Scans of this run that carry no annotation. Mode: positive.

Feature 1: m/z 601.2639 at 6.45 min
Peak           mass/charge    rel_int
1              98.9732        103
2              130.0486       115
3              135.1126       147
4              145.1061       111
5              165.0888       239
6              167.0901       121
7              183.0593       141
8              185.1304       121
9              187.1560       115
10             202.0139       119
11             221.1564       456
12             225.0795       119
13             231.1300       111
14             237.1534       115
15             243.9377       105
16             247.1613       105
17             253.1554       145
18             279.1112       135
19             289.1445       119
20             291.1955       107
21             296.1783       135
22             301.2199       123
23             309.1930       125
24             312.0621       109
25             336.1820       117
26             343.1952       131
27             359.2092       121
28             380.7006       105
29             419.2882       157
30             419.3555       121
31             453.3003       119
32             519.3601       129
33             523.2617       105
34             555.3102       107
35             599.4107       157
36             601.2656       999

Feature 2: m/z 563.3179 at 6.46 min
Peak           mass/charge    rel_int
1              104.1151       47
2              105.1099       37
3              109.1032       31
4              119.0786       27
5              172.9439       25
6              174.0921       34
7              185.0409       31
8              209.0867       25
9              220.9305       36
10             229.0438       27
11             232.1050       25
12             241.1328       26
13             251.1042       29
14             252.1397       35
15             252.1871       35
16             259.0759       34
17             265.1007       26
18             269.2287       27
19             288.9175       26
20             291.2258       32
21             315.2198       33
22             317.2158       25
23             325.1085       31
24             348.2198       35
25             358.8996       28
26             367.3299       29
27             369.8631       28
28             418.8824       36
29             444.2902       26
30             470.9641       28
31             492.3074       30
32             509.6794       35
33             556.2892       28
34             561.2893       42
35             561.3241       28
36             563.3210       999

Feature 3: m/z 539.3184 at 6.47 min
Peak           mass/charge    rel_int
1              104.1058       173
2              105.0691       102
3              131.0855       79
4              157.1029       74
5              173.1141       85
6              174.1368       84
7              177.0932       104
8              185.1275       84
9              187.1449       99
10             189.1664       96
11             216.1409       90
12             221.1110       88
13             226.9463       96
14             243.2126       82
15             264.1457       94
16             265.2239       84
17             269.2156       74
18             325.1013       101
19             355.6720       99
20             361.2675       74
21             368.1046       93
22             371.2231       85
23             382.3038       142
24             438.2576       77
25             442.4883       80
26             449.2076       87
27             449.2654       82
28             451.4910       76
29             455.2681       85
30             457.2278       80
31             460.2158       90
32             468.7899       84
33             479.2931       82
34             525.3574       79
35             537.3440       88
36             539.3143       999

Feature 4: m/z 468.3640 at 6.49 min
Peak           mass/charge    rel_int
1              110.0741       33
2              112.0518       79
3              118.0755       35
4              118.9226       32
5              121.0983       32
6              123.9000       38
7              147.1291       48
8              166.0600       38
9              188.9407       32
10             189.0994       36
11             189.1295       33
12             196.1340       42
13             207.1087       33
14             209.0867       34
15             219.1033       43
16             238.1596       37
17             240.1508       34
18             246.1119       42
19             251.1800       37
20             277.1859       37
21             284.2011       33
22             305.0459       34
23             323.1165       36
24             327.2076       32
25             341.1869       40
26             344.0213       34
27             347.1475       35
28             361.1995       35
29             365.3015       307
30             366.3093       78
31             367.3109       34
32             372.2592       36
33             377.2716       36
34             381.2972       999
35             382.2982       285
36             431.2739       39

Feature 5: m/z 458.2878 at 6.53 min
Peak           mass/charge    rel_int
1              120.0828       35
2              121.0786       19
3              142.0635       49
4              166.0839       29
5              167.1233       22
6              174.0291       19
7              176.1489       20
8              185.1329       21
9              188.0678       290
10             189.0716       35
11             194.0824       19
12             196.0280       19
13             202.0504       45
14             222.0445       28
15             230.0785       71
16             248.0419       29
17             251.1948       44
18             275.1900       19
19             282.0594       21
20             293.2072       83
21             294.2114       40
22             311.2195       782
23             312.2201       110
24             353.1691       20
25             362.2099       21
26             375.1560       20
27             378.2733       20
28             382.3212       21
29             382.3523       22
30             394.2397       21
31             398.2712       38
32             412.2746       24
33             414.2235       23
34             440.2770       56
35             441.2811       22
36             458.2866       999

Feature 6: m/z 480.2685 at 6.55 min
Peak           mass/charge    rel_int
1              105.0691       152
2              131.0490       130
3              136.9321       147
4              145.0388       165
5              165.0742       174
6              168.0729       150
7              173.1350       133
8              185.0015       182
9              189.1203       145
10             192.0527       196
11             204.0383       133
12             208.0347       135
13             208.0634       137
14             210.0490       999
15             211.0522       245
16             212.0554       145
17             234.0451       165
18             235.1591       145
19             237.1562       155
20             252.0553       430
21             262.2601       162
22             281.2596       167
23             298.0703       214
24             305.1118       147
25             309.0736       169
26             309.2031       157
27             327.1318       142
28             344.2242       196
29             353.2477       133
30             366.2394       142
31             367.2439       145
32             418.2745       162
33             443.2566       199
34             463.2563       184
35             474.2565       147
36             480.2751       547

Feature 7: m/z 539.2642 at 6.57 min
Peak           mass/charge    rel_int
1              116.0688       114
2              127.0410       94
3              149.0959       97
4              168.0717       90
5              173.1247       92
6              175.0310       90
7              175.0705       97
8              179.1039       99
9              179.1465       118
10             184.0725       106
11             189.0421       94
12             194.1270       92
13             200.9517       140
14             221.1408       104
15             264.0554       97
16             272.0249       139
17             278.1014       101
18             299.0624       92
19             314.1610       111
20             327.1179       99
21             337.2046       88
22             349.1567       99
23             352.2427       101
24             358.9189       116
25             369.2062       106
26             373.1509       88
27             401.1631       90
28             424.4695       97
29             451.2223       99
30             462.3620       90
31             479.2936       88
32             507.3077       94
33             508.3061       97
34             521.2606       127
35             537.3481       137
36             539.2627       999

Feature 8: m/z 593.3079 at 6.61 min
Peak           mass/charge    rel_int
1              104.1079       202
2              105.1098       151
3              132.1013       194
4              213.0680       170
5              217.1045       178
6              236.0969       194
7              273.1022       164
8              282.9140       156
9              288.9208       175
10             303.1646       143
11             304.9310       162
12             312.1531       145
13             329.2409       151
14             337.2224       180
15             347.2548       164
16             385.1631       197
17             385.3585       140
18             411.1588       199
19             415.2690       159
20             429.3333       156
21             433.2901       143
22             473.2701       342
23             475.2538       148
24             477.2603       143
25             487.0094       145
26             491.2877       159
27             497.1632       145
28             523.2908       156
29             529.2462       164
30             529.3057       183
31             533.2871       999
32             534.2847       253
33             567.3269       143
34             590.4017       140
35             591.4164       619
36             593.3129       541

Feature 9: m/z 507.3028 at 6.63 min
Peak           mass/charge    rel_int
1              103.0410       18
2              104.1072       17
3              115.0374       17
4              121.0610       20
5              133.0865       18
6              144.0721       20
7              149.0956       16
8              188.0962       18
9              208.0404       17
10             224.2052       24
11             233.2266       29
12             247.1994       26
13             290.2009       20
14             292.2420       21
15             316.1461       19
16             337.1907       19
17             343.2278       22
18             355.0340       18
19             373.1967       32
20             374.2037       17
21             396.8665       18
22             421.2250       18
23             423.1454       18
24             429.2260       18
25             449.1778       24
26             463.2818       28
27             484.2858       17
28             501.2852       19
29             504.3902       19
30             504.4315       17
31             504.7884       19
32             505.2763       26
33             505.3099       33
34             505.3605       36
35             505.3952       25
36             507.3038       999

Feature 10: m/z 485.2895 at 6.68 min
Peak           mass/charge    rel_int
1              109.1180       31
2              133.0814       22
3              142.1136       25
4              174.9468       22
5              179.1812       24
6              220.9397       24
7              239.0914       22
8              275.1952       30
9              287.1279       25
10             289.1413       27
11             297.9244       22
12             309.1877       24
13             313.2732       23
14             315.1708       25
15             339.1407       28
16             343.2986       23
17             367.2427       22
18             386.2661       24
19             401.1727       30
20             407.2867       23
21             409.1443       22
22             419.7674       33
23             420.1950       24
24             422.2175       28
25             426.7072       24
26             435.1059       26
27             441.7781       24
28             442.2361       35
29             444.0728       23
30             451.2368       22
31             467.7957       31
32             477.7570       30
33             479.3094       25
34             482.3048       49
35             482.4204       33
36             485.2910       999

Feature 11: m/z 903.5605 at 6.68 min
Peak           mass/charge    rel_int
1              123.9356       65
2              169.0432       72
3              177.1570       52
4              229.7947       147
5              305.2201       77
6              311.2648       56
7              363.1884       59
8              365.2508       65
9              373.2022       78
10             376.1750       59
11             396.2292       62
12             400.1449       64
13             412.0439       86
14             415.1968       66
15             417.2269       83
16             438.1958       57
17             494.3326       62
18             501.3932       77
19             503.9990       57
20             546.1648       74
21             550.2560       64
22             566.0867       86
23             587.3516       134
24             605.2765       78
25             632.2781       56
26             634.2483       56
27             642.4795       62
28             646.2482       61
29             671.8331       62
30             697.0422       57
31             771.4659       89
32             801.4389       57
33             816.5068       59
34             818.3560       66
35             837.3721       89
36             903.5696       999

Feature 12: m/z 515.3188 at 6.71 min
Peak           mass/charge    rel_int
1              134.1107       76
2              135.1336       69
3              144.0773       76
4              158.9672       79
5              163.0733       82
6              165.0284       69
7              173.1328       66
8              183.1727       100
9              184.9710       88
10             233.0769       75
11             243.9318       66
12             247.2383       90
13             249.2194       86
14             252.1340       98
15             270.1248       66
16             304.2302       84
17             310.1670       69
18             313.1408       75
19             313.2027       75
20             316.0904       83
21             327.6584       87
22             329.2146       83
23             330.9014       84
24             361.1738       68
25             389.0132       83
26             406.7932       73
27             415.4163       79
28             421.2265       75
29             431.7254       72
30             459.2760       68
31             482.0431       68
32             483.1798       73
33             485.2907       68
34             497.2711       69
35             498.3679       88
36             515.3223       999

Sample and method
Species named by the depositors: Scleractinia
Instrument: maXis
Preparation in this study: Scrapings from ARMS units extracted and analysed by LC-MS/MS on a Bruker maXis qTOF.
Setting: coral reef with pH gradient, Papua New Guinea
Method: maXis qTOF LC-MS
Material: ARMS unit scrapings
Project: Papua New Guinea pH gradient ARMS
